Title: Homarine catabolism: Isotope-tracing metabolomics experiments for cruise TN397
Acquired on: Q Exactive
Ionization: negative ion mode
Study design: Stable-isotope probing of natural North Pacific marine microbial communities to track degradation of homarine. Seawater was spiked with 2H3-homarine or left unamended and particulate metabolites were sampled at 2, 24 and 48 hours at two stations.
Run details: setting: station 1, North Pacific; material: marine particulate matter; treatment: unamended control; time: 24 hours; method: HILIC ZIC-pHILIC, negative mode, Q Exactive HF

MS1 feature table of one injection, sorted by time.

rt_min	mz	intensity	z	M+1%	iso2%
17.40	190.073	6.0e4	-	-	-
17.40	116.079	4.5e4	-	-	-
17.40	198.956	4.0e4	-	-	-
17.44	134.894	1.8e5	-	-	-
17.44	99.925	4.9e4	-	-	-
17.44	144.110	4.2e4	-	-	-
17.46	117.928	1.8e5	-	-	-
17.46	61.998	1.0e5	-	-	-
17.46	61.027	8.2e4	-	-	-
17.46	118.926	6.7e4	-	-	-
17.48	61.001	2.7e5	-	-	-
17.48	194.905	1.6e5	-	-	-
17.48	101.023	1.4e5	-	-	-
17.48	114.933	8.8e4	-	-	-
17.48	61.043	4.3e4	-	-	-
17.49	228.070	5.7e4	-	-	-
17.49	136.891	4.5e4	-	-	-
17.49	146.024	4.3e4	-	-	-
17.51	66.008	2.7e5	-	-	-
17.51	90.009	2.1e5	-	-	-
17.51	108.019	1.9e5	-	-	-
17.51	94.004	5.8e4	-	-	-
17.51	174.078	4.4e4	-	-	-
17.51	160.062	4.4e4	-	-	-
17.52	272.924	5.3e4	-	-	-
17.54	76.987	1.6e5	-	-	-
17.54	112.039	5.7e4	-	-	-
17.54	73.016	5.0e4	-	-	-
17.54	161.083	4.4e4	-	-	-
17.60	61.027	8.1e4	-	-	-
17.63	61.997	3.8e5	-	-	-
17.66	122.035	4.0e5	-	-	-
17.66	120.056	3.8e5	-	-	-
17.66	66.008	2.9e5	-	-	-
17.66	130.040	2.7e5	-	-	-
17.66	107.043	2.5e5	-	-	-
17.66	111.055	2.2e5	-	-	-
17.66	108.019	2.0e5	-	-	-
17.66	175.062	1.9e5	-	-	-
17.66	112.936	1.6e5	-	-	-
